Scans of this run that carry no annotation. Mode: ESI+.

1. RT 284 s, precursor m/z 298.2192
strong (>30%): 159.068 172.075 184.074 210.090 296.198 298.215
medium (5-30%): 160.068 173.083 183.069 185.083 186.094 198.092 212.106 224.106

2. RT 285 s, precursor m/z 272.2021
strong (>30%): 159.067 172.075 184.073 272.199
medium (5-30%): 116.047 130.069 160.072 168.085 185.082 215.128 255.747 270.185
weak (<5%): 158.059 199.088

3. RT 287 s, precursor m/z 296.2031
strong (>30%): 159.068 172.078 183.071 184.074 185.083 198.090 210.088 296.201
medium (5-30%): 145.057 156.070 160.071 199.093 201.072 217.069

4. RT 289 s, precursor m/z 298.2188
strong (>30%): 159.070 184.076 298.217
medium (5-30%): 172.076 185.080 186.096 198.093 296.202
weak (<5%): 158.075 199.097 200.160 211.081 230.928 247.066

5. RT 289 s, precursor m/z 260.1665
strong (>30%): 146.058 175.066 221.068
medium (5-30%): 129.054 147.066 148.077 166.988 188.084 200.079 258.056

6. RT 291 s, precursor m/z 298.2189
strong (>30%): 298.216
medium (5-30%): 159.069 172.075 184.076 185.082
weak (<5%): 158.067 169.077 173.083 186.087 187.097 198.085 210.091 211.100 296.197

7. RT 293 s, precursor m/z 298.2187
strong (>30%): 159.068 184.075 298.218
medium (5-30%): 168.084 172.075 185.082 186.092 296.199
weak (<5%): 160.073 173.082 198.093 199.099 210.096 242.149

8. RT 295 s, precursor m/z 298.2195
strong (>30%): 159.067 184.074 298.217
medium (5-30%): 172.074 185.083 186.088
weak (<5%): 158.056 160.075 168.079 169.083 173.083 183.074 198.092 199.104

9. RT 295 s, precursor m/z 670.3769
strong (>30%): 315.102 381.258 409.170 527.323
medium (5-30%): 189.067 201.072 211.131 245.033 313.132 331.147 333.108 373.151 503.241 519.226

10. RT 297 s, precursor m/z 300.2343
strong (>30%): 298.217 300.232
medium (5-30%): 159.068 160.072 172.075 173.081 184.075 185.081 186.087
weak (<5%): 161.070 168.077 174.080 198.092 200.109

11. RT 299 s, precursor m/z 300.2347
strong (>30%): 159.068 184.076 298.217 300.232
medium (5-30%): 160.071 172.075 185.083 186.092
weak (<5%): 168.082 169.079 173.079 198.091 214.111 242.150

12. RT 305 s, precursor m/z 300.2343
strong (>30%): 298.219 300.231
medium (5-30%): 159.066 160.075 172.073 173.080 184.074 185.078 186.085 298.361
weak (<5%): 131.067 151.055 198.095 284.200

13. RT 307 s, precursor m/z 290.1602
strong (>30%): 288.192
medium (5-30%): 143.002 153.066 175.059 185.083 189.073 202.085 206.045 227.934 245.114 263.108 288.322
weak (<5%): 110.974 111.042

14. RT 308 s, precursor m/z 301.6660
strong (>30%): 159.068 185.079
medium (5-30%): 77.040 128.128 132.083 154.989 172.075 173.084 175.056 186.066 216.111 262.126 299.210 299.990

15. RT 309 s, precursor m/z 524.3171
strong (>30%): 211.128 357.188 381.259
medium (5-30%): 209.076 212.128 221.115 269.101 277.951 305.131 317.135 353.231 382.271 409.178 415.226

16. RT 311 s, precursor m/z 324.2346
strong (>30%): 172.078 198.090 324.233
medium (5-30%): 159.069 160.072 173.081 184.075 185.083 186.090 199.098 210.086
weak (<5%): 168.080 183.066 226.120

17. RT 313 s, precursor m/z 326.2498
strong (>30%): 172.075 324.233 326.249
medium (5-30%): 154.038 159.068 161.078 173.083 182.100 184.073 185.076 186.091 198.090 258.917 324.399

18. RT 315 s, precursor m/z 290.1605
strong (>30%): 175.065 288.196
medium (5-30%): 71.053 81.000 92.052 98.977 120.044 148.069 157.819 185.045 199.034 221.087 225.038 245.110

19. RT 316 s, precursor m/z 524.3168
strong (>30%): 211.131 357.192 381.258
medium (5-30%): 69.074 83.050 149.017 153.128 171.142 187.062 245.107 281.144 317.129 335.035 433.247

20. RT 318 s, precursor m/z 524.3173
strong (>30%): 211.131 357.188 381.262
medium (5-30%): 158.997 177.008 227.096 263.117 299.115 305.120 313.136 329.130 391.166 409.173 415.234

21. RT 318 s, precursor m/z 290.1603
strong (>30%): 245.105 288.195
medium (5-30%): 85.030 98.977 109.036 131.001 147.075 149.071 157.019 159.062 161.011 175.059 189.073 227.091

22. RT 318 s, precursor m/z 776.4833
strong (>30%): 543.282 561.298
medium (5-30%): 85.030 153.125 158.998 177.003 245.104 391.171 409.175 433.243 544.284 562.296 563.292 585.364

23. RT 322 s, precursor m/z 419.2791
strong (>30%): 419.278
medium (5-30%): 129.010 142.067 142.158 215.157 263.989 282.927 287.016 289.011 307.054 362.396 367.180 376.967 377.190

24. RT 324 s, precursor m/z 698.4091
strong (>30%): 85.031 315.103 409.295
medium (5-30%): 111.042 171.141 185.016 203.025 211.121 259.102 373.156 391.097 531.280 555.355 565.257

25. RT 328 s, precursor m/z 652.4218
strong (>30%): 511.399
medium (5-30%): 111.116 135.119 144.071 153.130 199.133 217.141 239.224 242.241 255.155 282.276 337.653 457.489 512.403

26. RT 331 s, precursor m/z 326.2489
strong (>30%): 172.074 326.249
medium (5-30%): 98.964 139.006 139.089 153.011 159.066 184.075 185.088 197.052 208.073 253.114 255.118 312.118

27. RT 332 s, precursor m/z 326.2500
strong (>30%): 172.079 184.075 326.246
medium (5-30%): 140.151 170.999 183.094 185.078 213.077 213.868 222.112 246.095 269.108 269.934 305.143

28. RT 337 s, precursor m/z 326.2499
strong (>30%): 71.048 85.036 92.983 159.066 172.075 184.075 185.080 193.064 210.110 226.119 227.098 271.119 273.145 291.111

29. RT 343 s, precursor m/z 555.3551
strong (>30%): 357.190 409.293 555.351
medium (5-30%): 185.036 203.101 211.134 239.159 253.134 256.023 263.118 340.341 385.223 391.168 410.295

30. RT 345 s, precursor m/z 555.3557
strong (>30%): 211.132 357.186 555.354
medium (5-30%): 239.169 240.162 254.312 329.135 340.315 354.338 385.216 409.290 410.295 411.211 553.322

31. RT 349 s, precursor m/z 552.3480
strong (>30%): 211.131 357.185 385.219 409.293
medium (5-30%): 128.981 239.155 245.042 267.156 273.141 274.134 283.280 305.120 329.111 443.269

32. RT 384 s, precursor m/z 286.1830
strong (>30%): 174.058 175.069 186.057 272.200 273.206 286.186
medium (5-30%): 146.059 159.063 188.071 189.076 199.064 202.081 217.143 270.185

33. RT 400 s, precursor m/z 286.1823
strong (>30%): 147.070 175.062 186.055 284.299 286.182
medium (5-30%): 105.066 146.057 174.059 176.058 184.080 187.062 188.077 203.083 240.235

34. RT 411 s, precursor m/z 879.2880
strong (>30%): 471.107 473.104
medium (5-30%): 116.053 172.116 286.037 472.110 474.107
weak (<5%): 128.143 173.118 268.040 288.034 475.109

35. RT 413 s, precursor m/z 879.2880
strong (>30%): 172.116 471.108 473.108
medium (5-30%): 116.055 173.122 472.113 474.107
weak (<5%): 268.030 286.030 288.025 289.202 290.026 475.101 630.971

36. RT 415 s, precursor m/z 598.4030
strong (>30%): 598.395
medium (5-30%): 123.121 155.013 195.115 260.170 393.314 421.250 461.096 483.409
weak (<5%): 596.317

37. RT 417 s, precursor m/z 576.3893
strong (>30%): 576.392
medium (5-30%): 116.015 166.088 242.996 259.163 347.175 417.217 434.142 460.262 573.407
weak (<5%): 147.109 293.236 369.148 544.269

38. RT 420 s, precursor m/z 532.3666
strong (>30%): 532.361
medium (5-30%): 140.143 207.210 218.150 224.131 226.101 229.140 240.133 282.155 304.119 311.248 333.137 460.426 529.365

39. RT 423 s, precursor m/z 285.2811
strong (>30%): 175.062 186.052 188.077
medium (5-30%): 132.047 146.065 159.071 172.084 176.062 184.067 201.116 202.087 227.128 240.133 268.210

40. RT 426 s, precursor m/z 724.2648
strong (>30%): 683.236 684.239 685.236
medium (5-30%): 359.052 399.073 433.121 627.178 667.193 686.239 721.368
weak (<5%): 241.191 242.202 361.042 722.362

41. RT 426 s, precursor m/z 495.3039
strong (>30%): 495.301
medium (5-30%): 90.979 149.017 177.163 272.181 313.845 314.105 333.335 393.302 441.223 451.304 478.239 479.341 493.339

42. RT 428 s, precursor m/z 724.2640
strong (>30%): 683.234 685.232
medium (5-30%): 359.045 627.169 667.202 669.201 684.238 686.243
weak (<5%): 279.114 333.037 399.073 403.105 493.147 668.215

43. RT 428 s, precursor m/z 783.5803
strong (>30%): 393.297 413.263
medium (5-30%): 194.146 234.165 394.301 414.266 642.548
weak (<5%): 149.095 302.133 369.920 390.311 405.222 432.284 779.568

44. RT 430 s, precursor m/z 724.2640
strong (>30%): 683.233 685.224
medium (5-30%): 287.188 367.191 386.116 399.065 415.090 417.118 619.382 627.165 667.189 668.222 684.232 686.236

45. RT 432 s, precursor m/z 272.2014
strong (>30%): 159.068 270.181 272.201
medium (5-30%): 120.053 146.060 172.075 173.076 175.065 184.072 185.086 186.083 198.091 200.106 254.241

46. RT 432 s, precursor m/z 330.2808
strong (>30%): 330.279
medium (5-30%): 174.080 229.140 230.142 240.261 245.177 270.186 287.231 314.246
weak (<5%): 197.133 234.077 315.245 327.253 328.268

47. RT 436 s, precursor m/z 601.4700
strong (>30%): 601.471
medium (5-30%): 260.167 261.170 598.389 598.894
weak (<5%): 191.174 291.178 329.079 361.330 436.471 441.251 553.561 598.529 599.434

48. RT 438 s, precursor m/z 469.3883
strong (>30%): 469.387
medium (5-30%): 172.114
weak (<5%): 97.097 116.054 173.123 198.119 225.106 232.015 268.029 302.234 409.160 427.304 428.318 467.312

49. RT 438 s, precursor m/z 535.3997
strong (>30%): 535.399
medium (5-30%): 211.064 212.139 214.103 223.131 258.191 264.104 268.033 316.811 335.247 418.248 450.430 461.344 532.860

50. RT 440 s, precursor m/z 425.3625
strong (>30%): 423.322 425.358
medium (5-30%): 407.286
weak (<5%): 173.005 221.229 224.054 275.238 324.215 327.263 335.291 371.250 391.268 408.301 420.386

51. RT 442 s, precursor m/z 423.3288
strong (>30%): 423.325
medium (5-30%): 261.250 407.285
weak (<5%): 100.077 252.049 295.148 408.299 420.263 421.344

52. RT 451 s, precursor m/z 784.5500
strong (>30%): 122.098
medium (5-30%): 123.099 124.087 439.211 551.339
weak (<5%): 229.739 383.142 495.257 496.273 607.375 608.408 619.383 620.399 663.470

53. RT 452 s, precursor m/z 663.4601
strong (>30%): 439.205 495.264 551.329
medium (5-30%): 307.109 327.082 383.140 440.208 496.267 552.335 607.389 608.395
weak (<5%): 363.175 384.143 609.400

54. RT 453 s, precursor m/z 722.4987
strong (>30%): 495.267 551.325 607.389 685.437
medium (5-30%): 439.199 440.209 496.271 552.331 608.391 663.449 686.436
weak (<5%): 664.453 665.473 685.948

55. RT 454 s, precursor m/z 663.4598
strong (>30%): 383.143 439.203 495.264 551.328
medium (5-30%): 327.076 384.144 440.208 496.267 497.265 552.335 553.344 607.388 608.399 663.450

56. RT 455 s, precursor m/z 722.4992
strong (>30%): 551.327 685.433
medium (5-30%): 439.201 440.207 495.262 496.261 552.334 607.390 608.395 663.446 686.436
weak (<5%): 383.128 562.727 664.476

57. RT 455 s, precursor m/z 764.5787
strong (>30%): 102.129
medium (5-30%): 100.077 103.135 351.257 439.215 495.278 609.663 663.461 669.302 725.369 726.377 744.380 761.555

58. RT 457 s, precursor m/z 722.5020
strong (>30%): 495.260 607.389 685.437
medium (5-30%): 383.147 439.206 496.264 551.328 608.402 663.457 664.463 686.430
weak (<5%): 187.961 552.325 686.695

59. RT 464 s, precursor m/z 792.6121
strong (>30%): 130.160 260.169
medium (5-30%): 131.165 261.176 268.232 313.180 462.263 469.459 473.084 507.804 553.397 607.399 693.475
weak (<5%): 455.341

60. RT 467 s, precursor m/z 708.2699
strong (>30%): 667.247 668.248 669.242
medium (5-30%): 299.029 315.059 317.041 333.065 383.087 415.109 433.127 651.205 653.225 670.244 685.257

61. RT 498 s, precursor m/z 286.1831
strong (>30%): 186.055 286.186
medium (5-30%): 110.071 146.061 175.061 184.079 187.055 189.074 192.066 200.111 202.087 228.100 238.871 241.182

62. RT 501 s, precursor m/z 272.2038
strong (>30%): 272.205
medium (5-30%): 154.063 158.148 160.078 172.077 174.090 176.063 184.077 185.085 187.090 188.072 253.177 270.185

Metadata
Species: Pseudomonas aeruginosa
Mass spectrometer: microTOF LC
Preparation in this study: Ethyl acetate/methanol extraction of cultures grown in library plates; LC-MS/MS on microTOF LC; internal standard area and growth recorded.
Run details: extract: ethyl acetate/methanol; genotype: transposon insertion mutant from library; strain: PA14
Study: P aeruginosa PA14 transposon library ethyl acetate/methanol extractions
